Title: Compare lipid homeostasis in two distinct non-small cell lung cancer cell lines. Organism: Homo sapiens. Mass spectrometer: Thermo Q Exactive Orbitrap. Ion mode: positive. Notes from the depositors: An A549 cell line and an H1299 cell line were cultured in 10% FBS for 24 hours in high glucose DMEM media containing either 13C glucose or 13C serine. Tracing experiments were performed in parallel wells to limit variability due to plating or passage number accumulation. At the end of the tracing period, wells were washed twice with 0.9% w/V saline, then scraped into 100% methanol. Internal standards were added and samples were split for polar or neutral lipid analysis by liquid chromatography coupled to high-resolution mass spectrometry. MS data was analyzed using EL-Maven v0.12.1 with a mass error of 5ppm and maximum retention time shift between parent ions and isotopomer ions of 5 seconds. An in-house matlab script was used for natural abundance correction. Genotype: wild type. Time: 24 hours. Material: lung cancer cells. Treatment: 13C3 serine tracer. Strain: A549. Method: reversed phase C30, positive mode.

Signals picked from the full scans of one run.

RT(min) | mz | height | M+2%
23.83 | 929.757 | 2.0e5 | -
23.84 | 705.661 | 2.4e5 | -
23.84 | 777.720 | 2.2e5 | -
23.84 | 938.818 | 2.1e5 | -
23.86 | 929.834 | 6.5e5 | -
23.86 | 1247.167 | 2.4e5 | -
23.87 | 466.380 | 1.9e5 | -
23.88 | 715.633 | 2.1e5 | -
23.88 | 1101.900 | 1.9e5 | -
23.88 | 716.636 | 1.8e5 | -
23.90 | 888.802 | 5.6e5 | -
23.90 | 1122.897 | 2.3e5 | -
23.90 | 519.405 | 2.2e5 | -
23.90 | 1026.956 | 2.2e5 | -
23.91 | 838.782 | 8.0e5 | -
23.91 | 1092.870 | 6.4e5 | 88
23.91 | 1049.867 | 4.2e5 | -
23.91 | 408.310 | 1.8e5 | -
23.93 | 1051.876 | 2.6e5 | -
23.93 | 635.489 | 2.3e5 | -
23.93 | 606.970 | 2.3e5 | -
23.94 | 764.678 | 2.3e5 | -
23.96 | 952.885 | 2.5e5 | -
23.97 | 773.731 | 3.1e5 | -
23.97 | 738.744 | 2.5e5 | -
23.97 | 947.805 | 1.9e5 | -
23.97 | 814.595 | 1.9e5 | -
23.98 | 1050.874 | 3.9e5 | -
23.98 | 938.794 | 3.1e5 | -
24.00 | 788.723 | 1.9e5 | -
24.00 | 452.243 | 1.9e5 | -
24.01 | 1076.889 | 3.7e5 | -
24.01 | 1012.863 | 3.5e5 | -
24.01 | 985.839 | 3.1e5 | -
24.01 | 813.592 | 2.8e5 | -
24.01 | 622.632 | 2.3e5 | -
24.03 | 914.817 | 3.6e5 | -
24.03 | 986.840 | 3.6e5 | -
24.03 | 739.600 | 2.2e5 | -
24.03 | 939.800 | 2.1e5 | -
24.03 | 694.718 | 1.9e5 | -
24.03 | 777.720 | 1.8e5 | -
24.04 | 980.862 | 7.4e5 | -
24.04 | 955.851 | 6.4e5 | -
24.04 | 1007.872 | 2.8e5 | -
24.04 | 726.686 | 2.6e5 | -
24.04 | 372.319 | 2.0e5 | -
24.04 | 813.713 | 1.9e5 | -
24.04 | 1313.195 | 1.8e5 | -
24.04 | 786.745 | 1.8e5 | -
24.06 | 958.821 | 5.7e5 | 43
24.06 | 907.773 | 2.9e5 | -
24.06 | 912.779 | 2.8e5 | 56
24.06 | 1004.863 | 2.8e5 | -
24.06 | 800.724 | 2.5e5 | -
24.06 | 390.068 | 2.4e5 | -
24.06 | 466.380 | 2.1e5 | -
24.06 | 881.659 | 2.0e5 | -
24.06 | 781.692 | 1.9e5 | -
24.06 | 790.587 | 1.9e5 | -
24.06 | 695.694 | 1.8e5 | -
24.07 | 942.849 | 3.3e5 | -
24.07 | 897.655 | 2.9e5 | -
24.07 | 1102.907 | 2.6e5 | -
24.07 | 715.634 | 2.1e5 | -
24.07 | 987.843 | 2.1e5 | -
24.07 | 283.282 | 1.9e5 | -
24.08 | 916.832 | 5.7e5 | -
24.10 | 1000.872 | 2.6e5 | -
24.10 | 1009.968 | 2.2e5 | -
24.10 | 603.535 | 2.0e5 | -
24.10 | 402.357 | 2.0e5 | -
24.11 | 881.757 | 9.3e5 | -
24.11 | 919.850 | 4.6e5 | -
24.11 | 1077.893 | 2.3e5 | -
24.11 | 309.227 | 2.2e5 | -
24.11 | 795.708 | 2.1e5 | -
24.14 | 897.732 | 3.3e5 | -
24.14 | 327.078 | 2.1e5 | -
24.17 | 577.519 | 6.3e5 | -
24.17 | 872.720 | 3.5e5 | -
24.17 | 439.231 | 2.1e5 | -
24.17 | 490.385 | 2.0e5 | -
24.17 | 723.709 | 1.9e5 | -
24.18 | 1006.863 | 5.4e5 | -
24.18 | 630.610 | 3.0e5 | -
24.20 | 628.603 | 4.4e5 | -
24.20 | 882.794 | 3.8e5 | -
24.20 | 883.795 | 3.8e5 | -
24.20 | 773.730 | 1.9e5 | -
24.21 | 980.862 | 7.7e5 | -
24.21 | 871.715 | 5.8e5 | -
24.21 | 726.686 | 3.3e5 | -
24.23 | 1100.898 | 3.3e5 | -
24.23 | 790.591 | 2.1e5 | -
24.23 | 312.253 | 1.9e5 | -
24.24 | 974.771 | 5.6e5 | 87
24.24 | 867.819 | 4.2e5 | -
24.24 | 798.653 | 2.3e5 | -
24.24 | 697.589 | 2.0e5 | -
24.25 | 829.726 | 7.8e5 | -
24.25 | 551.503 | 7.3e5 | -
24.25 | 795.708 | 2.4e5 | -
24.25 | 845.700 | 2.4e5 | -
24.25 | 1005.807 | 2.3e5 | -
24.25 | 789.590 | 2.1e5 | -
24.25 | 1046.850 | 2.0e5 | -
24.27 | 948.755 | 8.5e5 | 74
24.27 | 1002.797 | 2.3e5 | -
24.28 | 866.815 | 8.4e5 | -
24.28 | 1052.894 | 4.9e5 | -
24.28 | 962.735 | 2.0e5 | -
24.28 | 763.705 | 1.9e5 | -
24.30 | 1003.807 | 4.7e5 | -
24.31 | 1054.898 | 2.7e5 | -
24.31 | 368.389 | 2.0e5 | -
24.31 | 622.632 | 1.9e5 | -
24.32 | 847.655 | 1.8e5 | -
24.34 | 1004.807 | 3.2e5 | -
24.35 | 1030.886 | 2.4e5 | -
24.35 | 1040.896 | 2.2e5 | -
24.37 | 977.790 | 5.6e5 | -
24.37 | 777.720 | 2.3e5 | -
24.37 | 816.718 | 2.3e5 | -
24.37 | 1057.968 | 2.0e5 | -
24.37 | 788.723 | 2.0e5 | -
24.37 | 297.082 | 1.8e5 | -
24.40 | 993.765 | 2.0e5 | -
24.40 | 1044.955 | 2.0e5 | -
24.43 | 646.632 | 3.9e5 | -
24.43 | 548.427 | 2.9e5 | -
24.43 | 519.406 | 1.9e5 | -
24.44 | 1006.865 | 4.1e5 | -
24.44 | 840.792 | 2.3e5 | -
24.44 | 735.547 | 2.1e5 | -
24.44 | 716.636 | 2.0e5 | -
24.44 | 742.650 | 2.0e5 | -
24.44 | 736.548 | 1.9e5 | -
24.44 | 1120.902 | 1.9e5 | -
24.44 | 440.358 | 1.8e5 | -
24.45 | 810.653 | 7.9e5 | 40
24.47 | 918.848 | 8.7e5 | -
24.47 | 719.575 | 4.5e5 | -
24.47 | 838.682 | 3.8e5 | -
24.47 | 542.338 | 2.5e5 | -
24.48 | 978.848 | 5.3e5 | -
24.48 | 916.834 | 3.8e5 | -
24.48 | 554.348 | 1.8e5 | -
24.50 | 674.505 | 2.0e5 | -
24.51 | 982.874 | 8.3e5 | -
24.51 | 836.668 | 5.5e5 | -
24.51 | 1014.916 | 2.9e5 | -
24.51 | 1077.898 | 2.4e5 | -
24.52 | 952.834 | 8.4e5 | -
24.52 | 797.687 | 2.8e5 | -
24.52 | 897.655 | 2.6e5 | -
24.52 | 1027.914 | 2.6e5 | -
24.52 | 830.770 | 2.1e5 | -
24.52 | 635.489 | 2.0e5 | -
24.52 | 433.343 | 1.9e5 | -
24.52 | 789.613 | 1.9e5 | -
24.52 | 943.853 | 1.8e5 | -
24.52 | 297.082 | 1.8e5 | -
24.54 | 980.864 | 7.0e5 | -
24.54 | 606.469 | 2.2e5 | -
24.54 | 786.744 | 2.2e5 | -
24.55 | 367.336 | 3.8e5 | -
24.55 | 372.319 | 2.3e5 | -
24.55 | 741.578 | 2.2e5 | -
24.55 | 690.642 | 2.0e5 | -
24.55 | 694.497 | 2.0e5 | -
24.58 | 1532.390 | 4.0e5 | 65
24.61 | 723.708 | 2.2e5 | -
24.61 | 1104.919 | 2.0e5 | -
24.62 | 1012.867 | 3.1e5 | -
24.62 | 1026.956 | 2.5e5 | -
24.62 | 1009.898 | 2.0e5 | -
24.67 | 941.855 | 1.9e5 | -
24.67 | 1280.201 | 1.8e5 | -
24.68 | 1235.146 | 7.6e5 | -
24.68 | 1234.142 | 5.8e5 | -
24.68 | 1008.892 | 3.0e5 | -
24.68 | 808.775 | 2.1e5 | -
24.68 | 815.736 | 2.0e5 | -
24.68 | 609.593 | 1.9e5 | -
24.68 | 810.794 | 1.8e5 | -
24.69 | 1006.879 | 4.2e5 | -
24.69 | 956.851 | 3.1e5 | -
24.69 | 1013.870 | 1.9e5 | -
24.71 | 765.591 | 2.4e5 | -
24.71 | 1102.911 | 2.4e5 | -
24.72 | 606.969 | 2.1e5 | -
24.72 | 539.312 | 1.9e5 | -
24.72 | 483.272 | 1.9e5 | -
24.75 | 959.883 | 3.8e5 | -
24.75 | 715.634 | 3.5e5 | -
24.75 | 772.693 | 1.9e5 | -
24.77 | 740.727 | 2.3e5 | -
24.78 | 996.912 | 2.2e5 | -
24.79 | 928.833 | 6.5e5 | -
24.79 | 616.462 | 2.0e5 | -
24.81 | 786.652 | 6.5e5 | -
24.81 | 909.788 | 5.8e5 | -
24.81 | 958.880 | 5.8e5 | -
24.81 | 814.682 | 2.9e5 | -
24.81 | 718.646 | 2.6e5 | -
24.82 | 690.618 | 5.4e5 | -
24.82 | 946.879 | 4.8e5 | -
24.82 | 944.864 | 3.2e5 | -
24.82 | 577.448 | 2.8e5 | -
24.82 | 695.574 | 2.8e5 | -
24.82 | 1246.161 | 2.1e5 | -
24.82 | 696.578 | 2.1e5 | -
24.82 | 1002.802 | 2.1e5 | -
24.84 | 925.762 | 3.4e5 | -
24.84 | 466.379 | 2.1e5 | -
24.84 | 440.358 | 1.9e5 | -
24.84 | 441.297 | 1.8e5 | -
24.85 | 210.205 | 2.1e5 | -
24.87 | 762.702 | 7.8e5 | -
24.87 | 918.848 | 7.3e5 | -
24.87 | 1006.860 | 6.0e5 | -
24.87 | 1014.946 | 4.6e5 | -
24.87 | 726.687 | 4.5e5 | -
24.87 | 605.550 | 3.0e5 | -
24.87 | 326.313 | 2.0e5 | -
24.87 | 734.696 | 2.0e5 | -
24.87 | 1247.166 | 1.8e5 | -
24.88 | 830.771 | 2.7e5 | -
24.88 | 962.735 | 2.7e5 | -
24.88 | 705.661 | 2.0e5 | -
24.89 | 899.746 | 7.1e5 | -
24.89 | 812.669 | 5.3e5 | -
24.89 | 716.637 | 2.8e5 | -
24.89 | 577.519 | 2.5e5 | -
24.89 | 408.311 | 2.3e5 | -
24.89 | 815.780 | 2.3e5 | -
24.89 | 679.670 | 2.2e5 | -
24.89 | 847.655 | 2.1e5 | -
24.89 | 312.253 | 2.0e5 | -
24.89 | 724.729 | 1.9e5 | -
24.89 | 367.269 | 1.9e5 | -
24.92 | 910.822 | 3.4e5 | -
24.92 | 776.668 | 2.9e5 | -
24.94 | 749.639 | 7.5e5 | 47
24.94 | 739.599 | 3.3e5 | -
24.94 | 1029.889 | 2.7e5 | -
24.95 | 748.637 | 8.3e5 | -
24.95 | 894.847 | 7.4e5 | -
24.95 | 1052.899 | 6.8e5 | 83
24.95 | 579.535 | 4.7e5 | -
24.95 | 873.731 | 4.5e5 | -
24.95 | 778.668 | 2.6e5 | -
24.95 | 551.503 | 2.6e5 | -
24.95 | 788.723 | 2.0e5 | -
24.95 | 349.237 | 1.9e5 | -
24.97 | 857.757 | 7.7e5 | 24
24.98 | 866.817 | 7.0e5 | 27
24.98 | 884.702 | 2.6e5 | 62
24.98 | 816.718 | 2.0e5 | -
24.98 | 711.687 | 1.9e5 | -
24.99 | 856.671 | 7.8e5 | 54
24.99 | 856.814 | 2.9e5 | -
24.99 | 1080.925 | 2.3e5 | -
24.99 | 742.649 | 2.1e5 | -
24.99 | 674.591 | 1.9e5 | -
25.01 | 976.787 | 2.4e5 | 107
25.01 | 519.405 | 2.4e5 | -
25.01 | 408.311 | 1.8e5 | -
25.04 | 1008.962 | 2.1e5 | -
25.04 | 696.648 | 1.8e5 | -
25.05 | 279.159 | 2.1e5 | -
25.06 | 956.865 | 9.0e5 | -
25.06 | 1030.895 | 3.2e5 | -
25.06 | 1056.965 | 3.2e5 | -
25.06 | 1010.914 | 2.4e5 | -
25.06 | 1056.913 | 2.3e5 | -
25.06 | 554.348 | 1.9e5 | -
25.06 | 838.684 | 1.8e5 | -
25.08 | 764.678 | 2.8e5 | -
25.08 | 1032.897 | 2.6e5 | -
25.08 | 1078.911 | 2.3e5 | -
25.08 | 1034.909 | 2.2e5 | -
25.08 | 797.688 | 2.0e5 | -
25.08 | 673.530 | 1.8e5 | -
25.09 | 944.864 | 2.3e5 | -
25.09 | 815.736 | 2.2e5 | -
25.12 | 467.262 | 2.6e5 | -
25.12 | 1007.880 | 2.2e5 | -
25.12 | 519.907 | 1.9e5 | -
25.13 | 724.730 | 1.8e5 | -
25.13 | 1079.918 | 1.8e5 | -
25.15 | 498.400 | 2.6e5 | -
25.16 | 919.850 | 5.0e5 | -
25.18 | 946.878 | 3.3e5 | -
25.18 | 1009.899 | 2.6e5 | -
25.18 | 542.339 | 1.9e5 | -
25.21 | 864.700 | 2.1e5 | -
25.21 | 1044.956 | 1.9e5 | -
25.22 | 646.632 | 3.1e5 | -
25.22 | 651.667 | 2.9e5 | -
25.22 | 816.719 | 2.2e5 | -
25.22 | 674.505 | 2.2e5 | -
25.22 | 795.708 | 2.1e5 | -
25.22 | 490.384 | 2.1e5 | -
25.23 | 541.335 | 8.0e5 | -
25.23 | 1008.894 | 3.4e5 | -
25.23 | 998.922 | 2.3e5 | -
25.23 | 738.572 | 2.3e5 | -
25.23 | 789.613 | 2.2e5 | -
25.23 | 367.269 | 2.2e5 | -
25.23 | 865.703 | 2.1e5 | -
25.25 | 890.853 | 2.4e5 | -
25.25 | 738.744 | 2.4e5 | -
25.25 | 492.404 | 2.3e5 | -
25.25 | 566.087 | 2.3e5 | -
25.25 | 791.735 | 2.1e5 | -
25.25 | 695.694 | 1.8e5 | -
25.26 | 862.822 | 3.1e5 | -
25.26 | 408.286 | 2.7e5 | -
25.26 | 210.204 | 2.5e5 | -
25.26 | 831.773 | 1.9e5 | -
25.26 | 694.496 | 1.8e5 | -
25.26 | 723.709 | 1.8e5 | -
25.29 | 996.912 | 2.4e5 | -
25.29 | 664.510 | 1.8e5 | -
25.31 | 367.336 | 2.5e5 | -
25.32 | 864.837 | 5.9e5 | -
25.32 | 645.629 | 5.4e5 | -
25.32 | 563.539 | 4.6e5 | -
25.32 | 962.736 | 2.3e5 | -
25.32 | 551.241 | 2.0e5 | -
25.32 | 905.698 | 2.0e5 | -
25.33 | 836.807 | 7.8e5 | -
25.33 | 769.695 | 4.9e5 | -
25.33 | 797.725 | 2.6e5 | -
25.33 | 697.588 | 2.0e5 | -
25.33 | 673.529 | 1.8e5 | -
25.35 | 866.816 | 9.3e5 | -
25.35 | 804.700 | 4.3e5 | -
25.35 | 783.581 | 3.8e5 | 62
25.35 | 741.578 | 2.5e5 | -
25.35 | 930.848 | 2.2e5 | -
25.35 | 384.274 | 1.9e5 | -
25.35 | 280.096 | 1.8e5 | -
25.36 | 776.667 | 7.0e5 | 49
25.36 | 752.749 | 1.9e5 | -
25.38 | 789.667 | 3.9e5 | -
25.38 | 794.688 | 3.1e5 | -
25.38 | 1026.954 | 2.2e5 | -
25.38 | 606.468 | 2.2e5 | -
25.38 | 716.636 | 1.9e5 | -
25.38 | 1057.970 | 1.8e5 | -
25.39 | 726.686 | 3.4e5 | -
25.39 | 1008.963 | 2.6e5 | -
25.39 | 609.593 | 2.0e5 | -
25.41 | 315.253 | 1.9e5 | -
25.41 | 577.949 | 1.8e5 | -
25.42 | 1044.955 | 2.4e5 | -
25.42 | 709.612 | 2.0e5 | -
25.43 | 537.524 | 7.4e5 | -
25.43 | 810.790 | 7.2e5 | -
25.43 | 838.822 | 5.3e5 | -
25.49 | 788.667 | 5.9e5 | -
25.49 | 466.380 | 2.8e5 | -
25.49 | 847.655 | 2.7e5 | -
25.49 | 312.253 | 2.3e5 | -
25.49 | 724.729 | 2.2e5 | -
25.49 | 1035.916 | 2.1e5 | -
25.49 | 565.556 | 2.1e5 | -
25.49 | 556.406 | 2.0e5 | -
25.49 | 1128.930 | 1.9e5 | -
25.55 | 558.421 | 3.1e5 | -
25.56 | 987.888 | 3.5e5 | -
25.56 | 718.646 | 2.0e5 | -
25.56 | 773.731 | 2.0e5 | -
25.59 | 946.880 | 2.8e5 | -
25.59 | 548.929 | 2.3e5 | -
25.60 | 690.642 | 2.2e5 | -
25.60 | 799.739 | 2.2e5 | -
25.62 | 859.684 | 3.1e5 | -
25.62 | 998.921 | 2.8e5 | -
25.62 | 1084.944 | 2.6e5 | -
25.62 | 712.642 | 2.6e5 | -
25.62 | 830.771 | 2.4e5 | -
25.62 | 1108.957 | 2.4e5 | -
25.63 | 1080.931 | 7.2e5 | 68
25.63 | 911.804 | 5.2e5 | -
25.63 | 927.779 | 2.5e5 | -
25.65 | 781.692 | 4.0e5 | -
25.65 | 811.704 | 3.6e5 | -
25.65 | 795.708 | 3.5e5 | -
25.65 | 723.708 | 3.4e5 | -
25.65 | 715.634 | 2.9e5 | -
25.65 | 777.720 | 2.5e5 | -
25.65 | 440.357 | 2.5e5 | -
25.65 | 905.698 | 2.3e5 | -
25.65 | 635.489 | 2.3e5 | -
25.65 | 1027.960 | 2.1e5 | -
25.65 | 444.280 | 2.0e5 | -
